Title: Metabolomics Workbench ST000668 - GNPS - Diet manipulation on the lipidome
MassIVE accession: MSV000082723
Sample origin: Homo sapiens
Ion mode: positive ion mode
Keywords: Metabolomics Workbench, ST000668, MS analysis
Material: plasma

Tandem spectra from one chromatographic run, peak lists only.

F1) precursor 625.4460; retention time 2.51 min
strong (>30%): 496.4160 545.3994 577.4784 595.4913 625.4404
medium (5-30%): 279.2303 283.1735 531.3854 559.4697 612.5174

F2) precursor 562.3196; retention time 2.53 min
strong (>30%): 487.2790 524.3699 546.3528
medium (5-30%): 341.3037 506.3600 562.3278

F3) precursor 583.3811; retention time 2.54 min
strong (>30%): 219.1747 583.3853
medium (5-30%): 487.2795 524.3704 546.3530
weak (<5%): 562.3251

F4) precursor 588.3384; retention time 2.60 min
strong (>30%): 480.4243 588.3405
medium (5-30%): 219.1727 239.1492 370.1733
weak (<5%): 152.0052 299.0606 306.2474 445.3683 480.3661

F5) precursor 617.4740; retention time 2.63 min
strong (>30%): 184.0718 195.1221 327.1970 391.3419 413.3218 533.2803 540.4424 550.3846 617.4734
medium (5-30%): 408.3677

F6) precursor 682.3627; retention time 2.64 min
strong (>30%): 659.2861 682.3616
medium (5-30%): 581.2422 637.3043
weak (<5%): 525.1791

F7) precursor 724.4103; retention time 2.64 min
strong (>30%): 682.3608 724.4078
medium (5-30%): 88.1134 581.2397 637.3029 659.2847
weak (<5%): 525.1797

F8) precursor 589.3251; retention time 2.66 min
strong (>30%): 531.2710 576.3299
medium (5-30%): 59.0625 119.0854 263.1277 397.1962 589.3248
weak (<5%): 133.0649 307.1181 411.1767

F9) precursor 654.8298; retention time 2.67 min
strong (>30%): 581.2413 637.3025 638.3081
medium (5-30%): 525.1791 582.2458
weak (<5%): 337.0234 393.0856 526.1824

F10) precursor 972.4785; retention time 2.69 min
strong (>30%): 637.3032
medium (5-30%): 581.2420 638.3096 654.3311 972.4818
weak (<5%): 655.3332 675.2595

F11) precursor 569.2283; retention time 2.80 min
strong (>30%): 195.1220 353.2644 391.3405 569.2242
medium (5-30%): 133.0834 149.0235 151.0954 177.1098 408.3657
weak (<5%): 391.2870

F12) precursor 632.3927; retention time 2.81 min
strong (>30%): 195.1214 353.2641 391.3388 569.2282 632.3880
medium (5-30%): 102.1271 408.3683
weak (<5%): 149.0229 177.1118 391.2765

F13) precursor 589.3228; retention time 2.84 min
strong (>30%): 59.0627 531.2722 553.2539 576.3295 589.3240
medium (5-30%): 119.0862 133.0644 263.1272 397.1999 411.1787

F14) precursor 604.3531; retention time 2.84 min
strong (>30%): 531.2709 553.2531 576.3297 589.3246
medium (5-30%): 263.1249 397.1997 411.1784
weak (<5%): 419.1827

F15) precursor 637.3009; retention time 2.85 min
strong (>30%): 531.2725 553.2528 581.2393 589.3254 618.3741 637.3004
medium (5-30%): 281.2458 299.2584 317.2680 576.3293

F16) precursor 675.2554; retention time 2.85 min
strong (>30%): 637.3004 659.2839
medium (5-30%): 525.1811 531.2725 553.2526 581.2402 589.3219 618.3683 675.2564
weak (<5%): 576.3280

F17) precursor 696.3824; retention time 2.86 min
strong (>30%): 637.3021 659.2840
medium (5-30%): 59.0622 531.2697 553.2513 576.3301 581.2410 589.3235 618.3702 675.2554

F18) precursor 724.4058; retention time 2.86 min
strong (>30%): 637.3036 659.2844 696.3593 724.4060
medium (5-30%): 88.1127 531.2742 553.2518 581.2377 618.3685 675.2593

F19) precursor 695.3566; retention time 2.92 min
strong (>30%): 149.0235 695.3552
medium (5-30%): 59.0638 167.0343 191.0710 209.0806 279.1576 391.2852 635.4504

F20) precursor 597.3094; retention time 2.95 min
strong (>30%): 531.2723
medium (5-30%): 59.0627 119.0856 133.0642 263.1268 307.1195 397.1991 411.1776 597.3029
weak (<5%): 235.1465

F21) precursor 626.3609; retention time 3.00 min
strong (>30%): 539.2535 626.3582
medium (5-30%): 88.1127 159.0798 373.0967 483.1924 556.2717 556.4417 609.4000
weak (<5%): 433.3676

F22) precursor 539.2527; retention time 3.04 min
strong (>30%): 159.0792 184.0724 539.2535
medium (5-30%): 131.0848 175.0148 479.2583 483.1872 503.4045 520.3776 521.4131

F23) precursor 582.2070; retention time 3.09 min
strong (>30%): 371.0989 554.2573 569.2280
medium (5-30%): 223.0636 299.0623 355.0688 415.1247 554.1767 582.2042
weak (<5%): 373.0788

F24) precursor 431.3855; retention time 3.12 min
strong (>30%): 149.0222 236.1614 250.1765 266.1724 391.2827 408.3044 431.3826
medium (5-30%): 167.0343 209.0819 362.3033

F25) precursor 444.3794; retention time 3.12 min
strong (>30%): 59.0627 250.1767 391.2810 408.3052 431.3845
medium (5-30%): 149.0231 209.0822 236.1613 312.2981 444.3746

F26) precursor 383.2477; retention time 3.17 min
strong (>30%): 367.2812
medium (5-30%): 341.2354 359.2460

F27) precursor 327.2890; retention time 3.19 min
strong (>30%): 323.2229 327.2922
medium (5-30%): 57.0320 83.0997 136.0750 233.0271 302.3088
weak (<5%): 59.0621 71.1022 95.0884

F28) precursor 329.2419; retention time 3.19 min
strong (>30%): 327.2862 329.2407
medium (5-30%): 153.0724 233.0304 302.3028 323.2509 327.0783 327.2548

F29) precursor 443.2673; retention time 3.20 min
strong (>30%): 327.2893 341.2359 345.2985
medium (5-30%): 253.2504 271.2622 323.2205 327.2180 329.2424 359.2466 383.2831

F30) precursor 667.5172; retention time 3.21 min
strong (>30%): 219.1737 597.3960
medium (5-30%): 327.2188 327.2861 341.2363 359.2428 597.4419 607.4937 667.5146
weak (<5%): 580.3702

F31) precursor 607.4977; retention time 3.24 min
strong (>30%): 219.1732 220.1775 351.3077 599.4080 599.4604 602.3543
medium (5-30%): 221.1790 367.2780 602.4774 607.4959

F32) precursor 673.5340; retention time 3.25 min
strong (>30%): 329.2422 351.3058 602.3544 618.3263 638.4263 673.5277
medium (5-30%): 367.2814 599.4075 599.4631 602.4772

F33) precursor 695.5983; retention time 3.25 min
strong (>30%): 329.2419 351.3077 602.3533 638.4266 673.5319
medium (5-30%): 367.2812 599.4069 599.4651 618.3278 695.5991

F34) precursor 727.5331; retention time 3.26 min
strong (>30%): 329.2426 351.3076 638.4268 667.5161
medium (5-30%): 327.2187 443.2672 602.3553 607.4932 673.5351 695.5959

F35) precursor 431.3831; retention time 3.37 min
strong (>30%): 149.0224 250.1776 391.2838 431.3822
medium (5-30%): 167.0337 228.1973 236.1606 266.1721 279.1566 408.3079

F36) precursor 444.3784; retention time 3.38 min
strong (>30%): 59.0626 391.2858 431.3840 444.3813
medium (5-30%): 149.0224 228.1945 250.1780 341.2413 342.2402 408.3103

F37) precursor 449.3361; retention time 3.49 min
strong (>30%): 59.0624 284.2945
medium (5-30%): 149.0217 449.3411
weak (<5%): 157.0893 209.0781 284.1396 284.2337

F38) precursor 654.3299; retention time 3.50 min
strong (>30%): 637.3171
medium (5-30%): 284.2941 449.3367 581.2706 654.3360
weak (<5%): 353.1868

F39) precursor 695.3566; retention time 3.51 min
strong (>30%): 637.3060 637.3384 659.2861 682.3610 695.3576
medium (5-30%): 59.0624 284.2941 581.2733 654.3339 654.3630

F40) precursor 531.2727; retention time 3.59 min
strong (>30%): 149.0227 391.2824 413.2652 436.3391
medium (5-30%): 119.0856 167.0333 279.1575 301.1401 531.2702
weak (<5%): 133.0649

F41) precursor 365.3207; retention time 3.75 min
strong (>30%): 219.0530 219.0981 237.0640 279.0920 341.3044 365.3236
medium (5-30%): 195.0588 279.1189 298.9523 341.0874

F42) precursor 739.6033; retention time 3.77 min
strong (>30%): 149.0231 381.2967 391.2823 436.3415
medium (5-30%): 167.0334 279.1581 341.3039 359.3165
weak (<5%): 209.0803 365.3206

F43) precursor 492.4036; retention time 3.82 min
strong (>30%): 102.1280 363.1694 475.2951 492.4032
medium (5-30%): 60.0832 251.0460 307.1088 419.2327
weak (<5%): 325.2169 423.2284

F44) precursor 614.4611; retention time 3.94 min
strong (>30%): 149.0231
medium (5-30%): 167.0335 177.0904 279.1582 391.2827 614.4616
weak (<5%): 191.0699 209.0797

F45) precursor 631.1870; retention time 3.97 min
strong (>30%): 356.0727 357.0636 358.0600 371.1024 372.1029 373.0992 374.0975 464.3715 631.1893
medium (5-30%): 448.1223

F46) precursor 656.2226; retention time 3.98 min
strong (>30%): 373.0946 374.0969 631.1896 656.2226
medium (5-30%): 356.0694 357.0673 358.0656 371.0968 372.1040 464.3559

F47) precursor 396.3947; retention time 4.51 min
strong (>30%): 59.0626 338.3405
medium (5-30%): 303.3052 321.3148 340.3463 383.3291 383.3990 396.3933
weak (<5%): 312.3255

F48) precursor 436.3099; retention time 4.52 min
strong (>30%): 149.0223 338.3404 391.2827
medium (5-30%): 167.0328 279.1586 321.3126 383.3286 383.3978 394.2981 396.3931

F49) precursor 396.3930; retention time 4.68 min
strong (>30%): 59.0624
medium (5-30%): 383.3232 383.3967

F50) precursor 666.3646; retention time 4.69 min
strong (>30%): 621.3095 643.2917 666.3670
medium (5-30%): 509.1844 565.2471

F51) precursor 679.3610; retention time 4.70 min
strong (>30%): 679.3618
medium (5-30%): 59.0633 621.3090 643.2866 666.3651 673.5239
weak (<5%): 184.0730 509.1834 565.2490

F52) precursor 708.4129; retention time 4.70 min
strong (>30%): 679.3619 708.4135
medium (5-30%): 88.1138 621.3069 666.3663
weak (<5%): 643.2923 673.5247

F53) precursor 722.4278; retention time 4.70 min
strong (>30%): 679.3597 708.4131 722.4282
medium (5-30%): 102.1282 621.3075
weak (<5%): 666.3638

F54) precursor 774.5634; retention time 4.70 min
strong (>30%): 708.4139 722.4282 756.5507 774.5628
medium (5-30%): 184.0728 621.3076 679.3610
weak (<5%): 666.3621

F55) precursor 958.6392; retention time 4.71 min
strong (>30%): 621.3081 958.6420
medium (5-30%): 509.1836 565.2461 708.4129 756.5499 804.5509 822.5607
weak (<5%): 722.4256 774.5605

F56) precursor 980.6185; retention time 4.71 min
strong (>30%): 621.3091 643.2914 958.6419
medium (5-30%): 509.1833 565.2448 822.5591 980.6234
weak (<5%): 804.5513

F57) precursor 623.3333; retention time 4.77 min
strong (>30%): 509.1837 510.1856 511.1894 565.2449 567.2510
medium (5-30%): 223.0511 453.1207 454.1236 455.1263 566.2473

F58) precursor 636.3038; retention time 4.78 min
strong (>30%): 623.3131
medium (5-30%): 510.1856 511.1881 567.2501
weak (<5%): 454.1222 455.1267 509.1806 566.2487

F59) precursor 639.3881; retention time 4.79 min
strong (>30%): 510.1862 566.2476 622.3083
medium (5-30%): 335.1758 336.1796 453.1206 454.1248 509.1828 565.2453 621.3066

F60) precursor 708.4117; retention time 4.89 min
strong (>30%): 708.4123
medium (5-30%): 88.1137 679.3612
weak (<5%): 706.1425
